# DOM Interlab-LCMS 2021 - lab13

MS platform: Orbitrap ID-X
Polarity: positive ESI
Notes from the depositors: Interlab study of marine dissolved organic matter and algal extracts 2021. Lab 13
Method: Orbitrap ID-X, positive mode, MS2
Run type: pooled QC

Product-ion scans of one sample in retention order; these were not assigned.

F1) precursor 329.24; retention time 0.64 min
99.08 4
209.09 14
227.12 91
228.12 2
237.11 9
247.11 3
250.16 6
255.14 41
265.14 34
278.18 3
283.16 100
284.17 5
288.17 2
306.20 8

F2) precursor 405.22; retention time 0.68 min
173.54 7
173.55 6
197.86 5
220.09 9
247.05 8
282.10 6
292.09 13
309.11 31
310.12 43
319.11 18
327.14 19
337.14 100
338.14 10
355.17 18
360.18 8
364.15 7
382.18 70
383.18 6

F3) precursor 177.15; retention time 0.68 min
55.99 54
73.01 11
91.04 12
97.06 24
105.09 13
115.09 78
121.15 9
129.08 9
133.11 11
136.08 14
136.16 7
149.17 100
173.54 8
177.15 16
177.23 6
177.27 10
177.30 9
177.34 8

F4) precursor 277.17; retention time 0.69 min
111.98 7
164.05 53
173.54 6
174.04 20
182.08 30
187.09 4
192.07 70
196.07 3
210.10 15
214.10 7
215.11 10
216.12 7
224.09 5
232.13 2
236.10 4
242.12 5
254.13 100
277.17 30

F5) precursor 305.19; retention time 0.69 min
146.02 10
164.05 39
174.04 41
182.08 6
192.07 56
207.08 7
209.09 20
227.12 6
236.10 57
237.11 10
241.11 13
254.13 100
259.14 11
264.13 9
265.14 16
277.17 25
282.15 17
305.46 6

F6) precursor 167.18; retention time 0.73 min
68.86 5
69.05 9
79.13 7
81.15 6
82.10 14
85.11 6
87.08 19
95.18 7
100.12 55
105.11 28
109.17 11
110.12 16
111.15 5
118.15 71
123.20 6
128.15 100
136.18 10
146.17 57

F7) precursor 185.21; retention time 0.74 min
57.02 4
85.04 100
103.07 24
117.09 5
118.10 8
121.08 3
121.10 10
126.11 7
134.15 3
144.14 13
162.17 8
173.54 2
185.26 2
185.30 11

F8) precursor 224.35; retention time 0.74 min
57.00 9
58.12 6
60.14 3
73.01 6
79.13 7
91.04 4
91.14 5
93.16 23
98.07 10
114.08 100
119.17 2
121.18 10
132.11 18
142.10 57
156.13 2
160.13 26
165.22 16
224.35 39

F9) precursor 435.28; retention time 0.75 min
91.07 100
95.98 4
98.83 4
140.06 3
169.94 4
173.54 17
221.15 97
224.71 4
289.21 84
299.14 4
320.73 4
324.47 4
385.42 4
394.69 7
409.70 4
424.73 4

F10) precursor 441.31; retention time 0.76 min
91.07 100
159.12 54
227.18 34
237.14 7
305.20 6

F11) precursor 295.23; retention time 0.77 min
91.07 100
159.12 42
173.54 2
227.18 12
295.44 3

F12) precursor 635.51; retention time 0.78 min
91.07 25
159.12 37
173.54 2
227.18 100
228.18 3
295.23 4
363.29 21
431.34 12

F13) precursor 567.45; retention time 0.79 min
91.07 28
159.12 39
173.54 2
227.18 100
228.18 5
295.23 5
363.29 19
364.29 2
431.34 4

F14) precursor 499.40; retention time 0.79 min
91.07 49
159.12 50
173.54 2
227.18 100
228.18 5
295.23 2
363.29 7

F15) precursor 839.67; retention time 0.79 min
91.07 10
159.12 20
227.18 100
228.18 5
295.23 6
363.29 31
364.29 3
431.34 40
432.35 5
499.40 10
567.45 6

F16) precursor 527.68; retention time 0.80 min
203.25 2
365.47 94
366.47 15
527.68 100

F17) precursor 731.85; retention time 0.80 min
267.31 17
289.31 12
365.47 53
366.47 9
451.53 3
527.68 100
528.69 28
549.69 13
550.69 4
571.69 18
572.69 4
639.74 20
640.75 7

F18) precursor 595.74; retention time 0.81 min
267.31 4
365.47 54
366.47 7
527.68 100
528.69 30
549.68 3

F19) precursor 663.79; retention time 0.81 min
173.54 2
365.47 48
366.47 6
527.68 100
528.69 21

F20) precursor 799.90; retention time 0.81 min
146.85 3
173.54 4
267.31 6
289.31 12
349.39 3
365.47 56
366.47 7
451.53 3
527.68 100
528.69 28
549.68 5
571.69 25
572.69 6
617.74 3
639.74 7
640.75 3
707.80 9
735.79 3

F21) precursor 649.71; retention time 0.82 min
173.54 7
219.15 22
231.16 7
299.28 7
359.36 7
367.33 27
381.36 100
382.37 14
399.39 31
441.44 13
459.47 12
483.50 25
487.50 17
513.54 5
529.69 7
543.58 8
603.66 39
604.66 12

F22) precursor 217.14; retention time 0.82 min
55.11 7
59.03 6
74.23 6
81.03 100
83.13 8
91.07 16
111.15 6
114.09 6
117.83 6
121.36 6
130.11 6
146.85 8
155.22 23
173.25 21
173.54 10
177.15 7
179.80 6
217.32 64

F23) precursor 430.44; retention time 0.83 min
91.07 6
143.09 2
159.12 4
165.09 21
173.54 12
196.21 71
197.22 3
218.22 4
227.18 5
257.23 4
279.24 4
328.39 90
329.39 7
403.23 2
412.41 7
430.40 2
430.44 100
430.47 4

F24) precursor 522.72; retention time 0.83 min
73.10 4
85.11 86
86.12 4
91.13 35
97.12 36
99.14 3
109.14 5
115.15 3
127.17 85
128.17 6
145.19 100
146.20 8
163.22 83
164.23 7
271.35 3
289.38 4
325.44 53
326.44 12

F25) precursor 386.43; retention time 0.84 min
119.13 20
121.09 32
152.21 3
174.21 100
175.22 4
235.23 19
306.38 2
386.43 36

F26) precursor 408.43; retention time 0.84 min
125.06 22
143.09 56
146.85 3
173.55 2
174.21 48
175.22 2
196.21 58
197.15 2
197.22 3
239.21 2
257.21 2
257.23 82
258.24 3
306.38 29
307.39 3
408.43 100

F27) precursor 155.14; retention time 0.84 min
73.01 97
73.15 5
81.15 2
91.04 79
95.14 2
109.07 16
114.08 100
114.20 5
132.10 64
150.13 6
155.14 6
155.22 2
155.31 9

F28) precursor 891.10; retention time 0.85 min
121.09 3
148.82 2
173.54 20
173.55 5
174.21 26
235.23 4
260.37 2
298.83 2
365.47 50
366.47 14
386.43 45
387.43 13
388.21 2
417.73 2
423.92 2
527.68 100
528.69 38
603.81 3

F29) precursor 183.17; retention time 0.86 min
57.00 19
59.99 4
73.01 10
91.04 9
98.07 6
101.06 4
114.08 100
119.06 2
119.09 12
132.11 19
142.10 18
142.12 3
160.13 8

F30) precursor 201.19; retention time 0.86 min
57.00 3
60.10 4
73.01 5
91.04 3
114.08 7
116.09 18
123.20 3
132.10 100
134.12 9
150.13 65
155.14 4
156.13 5
160.13 19
173.17 12
173.54 8
178.13 4
178.16 24
201.19 2

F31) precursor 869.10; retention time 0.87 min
152.21 100
153.21 2
153.21 8
173.54 10
173.55 3
364.43 40
365.43 8

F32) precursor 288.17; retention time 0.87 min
81.70 2
94.30 2
108.52 2
164.14 2
173.54 6
181.07 5
202.06 2
209.09 15
217.41 3
227.12 100
237.11 3
239.40 2
241.15 3
250.16 8
255.14 26
265.14 7
278.18 3
283.16 31

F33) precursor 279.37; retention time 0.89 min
57.13 3
95.18 1
121.22 2
149.17 33
173.54 3
181.04 5
199.06 1
201.25 11
215.07 1
216.15 1
219.27 39
233.10 2
238.11 9
256.14 2
279.37 100
279.44 1
279.49 2
279.51 2

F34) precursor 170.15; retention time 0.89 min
55.99 33
89.06 2
92.14 5
93.15 5
97.06 5
114.08 2
115.09 100
129.08 35
129.11 3
138.12 9
147.11 25
170.15 3
170.23 3
170.26 19
170.29 3
170.32 4

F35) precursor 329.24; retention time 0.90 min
99.08 13
173.03 3
173.54 3
175.17 2
191.06 11
209.09 64
219.08 6
227.12 24
237.11 33
247.11 23
255.14 9
265.14 100
266.14 3
283.16 16
288.17 3

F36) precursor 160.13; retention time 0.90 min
57.00 14
60.10 9
71.03 5
73.01 27
89.06 3
90.05 3
91.04 12
109.07 4
114.08 30
116.09 7
132.10 100
134.12 5
150.13 58
155.14 6
160.23 4

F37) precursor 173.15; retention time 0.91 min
55.99 28
67.12 6
73.01 27
90.99 20
91.04 23
92.05 9
97.06 10
109.02 7
114.08 39
115.09 25
132.06 14
132.10 100
150.09 23
150.13 23
155.14 21
173.17 12
173.25 17
173.54 8

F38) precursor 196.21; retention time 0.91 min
73.01 41
91.04 27
109.07 5
114.08 100
132.11 61
146.13 3
150.13 2
155.14 11

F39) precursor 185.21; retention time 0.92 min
59.00 9
85.04 100
99.06 7
100.07 13
103.06 8
103.07 19
114.08 9
117.09 47
118.10 64
121.08 29
121.10 7
125.22 8
140.13 9
144.14 15
149.24 10
162.13 10
167.27 11
185.21 9

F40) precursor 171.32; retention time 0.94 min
55.11 26
57.13 3
58.23 2
70.52 3
72.12 82
83.13 3
83.17 26
89.16 58
97.16 3
117.09 4
118.10 7
126.09 3
129.08 4
140.13 3
149.12 5
160.26 3
171.29 3
171.32 100

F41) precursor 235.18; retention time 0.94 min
73.01 10
77.73 6
95.18 6
103.00 6
103.32 6
105.76 6
114.08 100
119.67 6
132.11 21
145.77 6
171.08 25
173.54 11
189.11 26
194.12 89
212.14 10
212.15 22
235.37 10
235.40 19

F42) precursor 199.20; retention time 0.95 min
55.11 10
69.14 6
72.12 11
74.17 100
83.17 9
85.04 7
93.16 7
100.17 25
112.08 4
114.10 24
121.22 4
130.11 53
139.21 8
148.14 8
158.13 18
158.31 19
173.54 7
199.38 34

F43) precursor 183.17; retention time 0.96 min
57.00 13
59.99 3
73.01 21
91.04 11
109.07 2
114.08 100
119.09 18
132.11 55
142.10 12
142.12 5
155.14 7
160.13 19
183.17 2

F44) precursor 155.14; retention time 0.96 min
73.01 96
73.15 5
91.04 77
109.07 10
114.08 100
114.20 4
132.11 26
150.13 3
155.14 2
155.31 10

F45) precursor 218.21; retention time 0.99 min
55.99 22
91.04 5
97.06 5
105.09 10
108.06 5
115.09 100
129.08 6
133.11 21
136.08 9
138.12 8
149.12 6
154.11 6
167.15 11
173.54 8
177.15 93
195.18 72
208.22 7
218.21 8

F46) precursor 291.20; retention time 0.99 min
105.14 19
146.02 7
161.22 6
164.05 22
173.54 7
174.04 18
188.07 15
192.07 29
204.28 22
232.31 100
236.10 37
250.13 27
250.33 40
254.13 53
268.16 39
273.17 13
277.17 13
291.20 11

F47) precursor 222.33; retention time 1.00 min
58.12 37
71.01 10
91.14 26
112.08 100
113.08 9
118.16 10
119.17 37
130.11 51
135.18 26
140.10 32
158.13 65
159.13 11
163.20 13
167.15 14
173.54 14
178.30 33
208.22 16
222.33 73

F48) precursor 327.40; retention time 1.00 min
95.11 11
99.08 46
153.22 10
161.26 9
175.17 8
189.06 11
207.09 57
208.09 29
225.12 26
233.27 17
235.12 37
236.12 14
245.11 23
253.14 9
263.14 100
264.14 47
281.17 19
327.40 77

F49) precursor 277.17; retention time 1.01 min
111.98 6
114.08 6
164.05 41
173.54 14
174.04 23
182.08 26
187.09 6
192.07 67
198.09 4
210.10 16
214.10 7
215.11 8
242.12 6
254.13 100
277.17 29
277.42 4
277.45 5
277.49 4

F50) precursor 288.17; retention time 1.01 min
173.54 6
181.07 5
199.10 3
209.09 14
220.09 2
227.12 100
237.11 6
250.16 5
255.14 23
265.14 9
283.16 26

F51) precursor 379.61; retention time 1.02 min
71.16 8
105.14 6
152.21 50
168.22 6
173.54 4
204.28 5
232.29 3
232.31 76
233.31 12
250.33 100
251.34 13
362.41 4

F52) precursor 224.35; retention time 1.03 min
57.00 8
58.12 5
60.14 3
73.01 6
79.13 5
91.04 4
91.14 3
93.16 17
98.07 9
114.08 100
121.18 7
132.11 17
142.10 58
156.13 3
160.13 25
165.22 11
224.35 28

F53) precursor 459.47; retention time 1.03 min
152.21 2
173.54 3
249.17 2
304.25 100
305.26 5
320.32 2
322.28 29
323.29 2
346.31 4
382.34 3
400.37 3
418.40 15
436.43 11
454.46 14
455.46 3

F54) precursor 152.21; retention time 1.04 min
69.14 2
79.08 2
88.09 18
97.11 3
99.61 11
109.16 3
110.14 14
110.17 2
116.08 10
117.09 1
128.17 8
132.78 2
134.11 4
134.19 2
135.16 12
152.21 100
152.26 4
152.29 2

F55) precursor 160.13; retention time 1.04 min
57.00 16
60.10 11
71.03 4
73.01 31
89.06 2
91.04 17
109.07 5
114.08 37
116.09 10
132.11 100
134.12 6
142.10 2
150.13 58
155.14 3
160.13 2
160.23 3

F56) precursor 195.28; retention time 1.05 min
69.11 3
72.01 7
73.01 21
83.14 2
89.15 16
91.04 14
110.07 4
110.18 8
112.08 3
113.08 10
114.08 55
131.11 4
132.10 15
133.22 4
136.18 3
138.20 69
195.28 100
195.32 6

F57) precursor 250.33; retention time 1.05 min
105.14 41
124.10 23
164.85 5
168.12 7
168.13 12
173.54 13
177.25 9
182.28 6
186.16 18
203.27 9
204.14 7
204.28 49
208.22 11
222.31 7
227.18 11
232.31 100
250.33 36
250.39 6

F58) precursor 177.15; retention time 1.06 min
55.99 35
65.10 6
91.04 7
91.14 6
97.06 12
105.09 11
113.09 6
115.09 44
121.15 11
131.11 5
133.11 5
136.08 13
149.17 100
173.54 9
177.15 15
177.23 6
177.28 10
177.30 5

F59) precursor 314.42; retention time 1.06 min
105.14 3
149.21 14
152.21 100
173.55 7
268.16 13
279.51 3
291.20 8
292.20 2

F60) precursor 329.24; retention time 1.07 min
99.08 23
173.54 11
177.05 14
193.10 7
195.08 13
205.08 70
205.09 18
209.09 10
223.10 17
237.11 11
249.11 20
249.15 11
267.14 100
268.14 5
268.16 7
285.17 17
290.18 5
309.21 18
